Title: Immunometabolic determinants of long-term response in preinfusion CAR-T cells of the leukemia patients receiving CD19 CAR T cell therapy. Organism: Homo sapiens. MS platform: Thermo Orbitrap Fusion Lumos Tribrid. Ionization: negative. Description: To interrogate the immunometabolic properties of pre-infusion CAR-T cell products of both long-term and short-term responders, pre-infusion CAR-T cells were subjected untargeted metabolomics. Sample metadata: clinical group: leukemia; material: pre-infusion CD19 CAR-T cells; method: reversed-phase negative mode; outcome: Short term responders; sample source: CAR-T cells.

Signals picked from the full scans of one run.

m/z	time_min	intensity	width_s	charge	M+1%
397.0304	10.74	6.4e4	29	-	-
344.9811	10.74	6.2e4	7	-	-
457.0310	10.74	5.9e4	20	-	-
543.0286	10.74	5.9e4	38	-	-
445.0311	10.74	5.8e4	8	-	-
571.0224	10.74	5.7e4	7	-	-
330.9830	10.74	5.4e4	37	-	-
224.9994	10.74	5.4e4	12	-	-
202.1565	10.74	5.4e4	3	-	-
136.8920	10.75	6.5e4	3	-	-
234.9839	10.75	5.4e4	12	-	-
219.0056	10.76	6.2e4	36	-	-
202.1087	10.77	2.7e5	2	-	-
202.0390	10.77	2.2e5	2	-	-
458.9901	10.77	1.6e5	27	-	-
553.0130	10.77	1.5e5	9	-	-
643.0415	10.77	1.0e5	10	-	-
205.0089	10.77	1.0e5	27	-	-
593.0071	10.77	9.2e4	16	-	-
725.0435	10.77	9.0e4	12	-	-
593.0449	10.77	8.9e4	18	-	-
414.9841	10.77	8.0e4	27	-	-
178.2932	10.77	7.9e4	3	-	-
589.0129	10.77	7.4e4	9	-	-
599.0360	10.77	6.9e4	21	-	-
496.9876	10.77	6.9e4	29	-	-
563.0350	10.77	5.3e4	3	-	-
131.0352	10.77	4.4e4	13	-	-
439.0023	10.78	2.4e5	36	-	-
615.0094	10.78	1.7e5	4	-	-
403.0019	10.78	1.4e5	33	-	-
563.0163	10.78	1.4e5	13	-	-
651.0278	10.78	1.2e5	16	-	-
577.0327	10.78	9.6e4	3	-	-
573.0197	10.78	8.5e4	18	-	-
701.0243	10.78	7.5e4	9	-	-
697.0492	10.78	7.4e4	4	-	-
394.9781	10.78	6.1e4	18	-	-
597.0573	10.78	5.2e4	3	-	-
499.0409	10.78	4.9e4	6	-	-
118.9270	10.80	1.3e5	5	-	-
851.5947	10.82	7.2e4	5	-	-
898.6018	10.82	5.1e4	3	-	-
200.8605	10.83	1.0e5	22	-	-
202.0742	10.83	4.5e4	3	-	-
191.1079	10.85	4.9e4	5	-	-
675.0472	10.89	4.9e4	4	-	-
136.8920	10.90	2.1e5	5	-	-
392.9807	10.90	7.4e4	37	-	-
591.0099	10.90	6.1e4	6	-	-
677.0278	10.90	5.4e4	6	-	-
627.0090	10.90	5.1e4	4	-	-
397.0305	10.90	5.0e4	7	-	-
457.2271	10.91	2.5e5	3	-	-
202.0000	10.91	1.0e5	4	-	-
715.0391	10.91	6.0e4	23	-	-
657.0210	10.91	5.6e4	12	-	-
761.0233	10.91	5.2e4	11	-	-
697.0476	10.91	4.7e4	22	-	-
119.9472	10.92	4.8e4	35	-	-
282.9820	10.92	4.8e4	22	-	-
135.8950	10.94	8.9e4	5	-	-
536.9995	10.94	5.5e4	9	-	-
747.0443	10.94	4.6e4	5	-	-
202.1118	10.96	1.2e5	7	-	-
532.9866	10.96	4.9e4	6	-	-
541.0316	10.97	5.0e4	17	-	-
591.0298	10.97	4.8e4	7	-	-
649.0329	10.97	4.6e4	7	-	-
476.9808	10.97	4.5e4	8	-	-
521.0250	10.97	4.5e4	20	-	-
645.0211	10.98	6.7e4	23	-	-
579.0085	11.00	4.7e4	13	-	-
118.9270	11.02	9.9e4	3	-	-
187.9422	11.03	6.0e4	39	-	-
498.9839	11.03	5.5e4	29	-	-
625.0130	11.03	5.1e4	11	-	-
201.6819	11.05	3.0e5	8	-	-
202.1056	11.05	2.4e5	6	-	-
202.1085	11.05	2.3e5	5	-	-
202.1136	11.05	1.6e5	10	-	-
201.9994	11.05	1.6e5	8	-	-
134.9220	11.05	4.4e4	7	-	-
627.0298	11.07	5.9e4	14	-	-
368.9803	11.07	5.7e4	19	-	-
747.0453	11.07	4.6e4	6	-	-
118.9271	11.08	9.7e4	12	-	-
202.0438	11.09	1.6e5	4	-	-
808.3126	11.11	1.5e5	11	-	-
589.0131	11.11	5.6e4	11	-	-
591.0097	11.11	5.0e4	9	-	-
574.9962	11.11	4.9e4	4	-	-
331.0214	11.11	4.4e4	4	-	-
101.9339	11.14	2.6e5	17	-	-
194.9067	11.15	1.7e5	2	-	-
898.6016	11.15	5.4e4	8	-	-
579.0092	11.15	5.1e4	22	-	-
191.1079	11.20	5.4e4	32	-	-
202.4757	11.21	2.4e5	5	-	-
116.9212	11.23	2.9e5	12	-	-
